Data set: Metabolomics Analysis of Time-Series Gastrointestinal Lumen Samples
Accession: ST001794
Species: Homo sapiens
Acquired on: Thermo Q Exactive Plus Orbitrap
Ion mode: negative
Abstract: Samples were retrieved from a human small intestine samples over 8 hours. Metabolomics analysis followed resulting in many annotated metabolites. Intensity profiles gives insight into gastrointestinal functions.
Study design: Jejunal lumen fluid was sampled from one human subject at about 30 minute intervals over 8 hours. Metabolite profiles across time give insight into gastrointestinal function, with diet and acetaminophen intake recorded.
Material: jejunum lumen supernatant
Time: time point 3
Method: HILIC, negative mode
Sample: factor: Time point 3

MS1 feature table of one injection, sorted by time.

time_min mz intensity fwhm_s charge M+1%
8.87 303.0988 1.0e5 4 - -
8.87 502.2503 8.6e4 3 1 25
8.88 258.1814 3.9e5 3 1 12
8.88 292.0044 1.6e5 5 1 8
8.88 491.1792 8.2e4 3 1 18
8.89 131.0525 5.9e5 3 1 6
8.89 321.1175 4.0e5 3 1 19
8.89 107.0858 3.7e5 4 1 4
8.89 323.1302 3.6e5 3 1 12
8.89 133.0651 2.6e5 3 - -
8.89 191.0184 2.6e5 5 1 8
8.89 132.0588 1.5e5 3 - -
8.89 196.9748 1.2e5 7 - -
8.89 345.1121 1.0e5 3 - -
8.89 320.1113 1.0e5 4 - -
8.89 325.1430 8.6e4 3 - -
8.89 360.1402 8.4e4 5 1 23
8.90 289.9918 3.6e5 4 1 12
8.90 130.0463 3.4e5 3 1 8
8.90 128.0337 2.5e5 2 1 8
8.90 102.0545 2.1e5 3 - -
8.90 100.9320 2.1e5 3 - -
8.90 318.0987 1.9e5 3 - -
8.90 343.0994 1.4e5 3 1 15
8.90 286.9729 9.6e4 4 - -
8.90 147.0477 2.4e5 4 1 15
8.91 448.2037 1.2e5 3 1 20
8.91 454.2769 1.2e5 3 1 18
8.91 133.0126 9.0e4 16 - -
8.91 403.1821 8.5e4 4 1 22
8.91 132.8663 2.0e5 7 - -
8.92 199.0711 2.3e5 3 - -
8.92 359.1562 1.8e5 3 1 18
8.92 312.0046 1.2e5 2 1 19
8.92 374.1556 1.1e5 2 - -
8.93 332.1453 5.0e5 2 1 14
8.93 416.1774 2.3e5 3 1 19
8.93 344.1563 2.1e5 3 1 17
8.93 354.1294 1.9e5 3 - -
8.93 239.0638 1.3e5 3 - -
8.93 165.0178 7.4e4 50 - -
8.94 105.0177 1.3e5 3 - -
8.95 145.0603 4.7e5 4 1 7
8.95 267.1454 4.5e5 4 1 13
8.95 351.1511 2.3e5 2 1 13
8.95 269.9941 1.8e5 3 1 10
8.95 243.0588 1.7e5 3 - -
8.95 315.9993 1.1e5 3 - -
8.95 366.1295 9.4e4 3 1 20
8.95 174.0870 4.5e5 3 1 8
8.95 131.0810 2.3e5 3 1 6
8.96 225.0605 3.6e5 3 1 8
8.96 215.0316 2.5e5 3 1 6
8.97 105.0177 1.5e5 1 - -
8.97 179.0547 9.4e4 4 - -
8.97 89.0228 3.9e5 3 - -
8.97 567.2405 9.7e4 3 1 40
8.98 433.1926 2.6e5 3 1 20
8.98 481.2402 2.3e5 3 1 27
8.98 282.0351 1.9e5 3 1 8
8.98 556.1631 8.8e4 2 1 16
8.99 132.8663 2.2e5 4 - -
8.99 100.9320 1.8e5 3 - -
8.99 417.1380 1.4e5 2 1 15
8.99 88.0388 1.2e5 3 - -
8.99 377.0844 8.0e4 4 1 19
8.99 89.0228 3.5e5 2 - -
8.99 131.0446 3.3e5 4 - -
9.00 405.1727 2.0e5 2 1 14
9.00 343.0101 1.8e5 2 1 16
9.00 270.0699 1.8e5 3 1 12
9.00 185.0554 1.3e5 3 - -
9.00 240.0561 8.0e4 3 - -
9.00 302.0074 7.6e4 2 - -
9.00 238.0590 2.3e5 3 - -
9.00 61.9868 1.5e5 15 - -
9.00 478.1962 8.9e4 3 1 22
9.00 292.1029 7.8e4 9 - -
9.01 246.1085 6.2e5 3 1 10
9.01 417.1615 2.0e5 3 1 19
9.01 331.1612 1.3e5 3 1 15
9.02 344.1562 2.0e5 3 1 14
9.02 598.3556 8.6e4 3 1 39
9.03 100.9320 1.5e5 2 - -
9.03 416.1774 8.8e4 4 1 16
9.03 553.2725 2.3e5 3 - -
9.03 401.1664 2.1e5 5 - -
9.03 317.1455 1.1e5 5 1 15
9.04 116.9269 3.0e5 8 - -
9.04 105.0177 2.2e5 5 - -
9.04 360.1402 4.3e5 3 1 14
9.04 61.9868 1.4e5 4 - -
9.05 508.2033 3.4e5 3 1 26
9.05 116.9269 2.9e5 4 - -
9.05 274.1036 2.1e5 4 1 10
9.05 359.2289 1.7e5 3 1 20
9.05 330.1297 7.6e4 5 1 16
9.05 361.0897 2.8e5 3 1 15
9.05 389.1666 2.6e5 3 1 17
9.05 371.1182 1.6e5 3 1 14
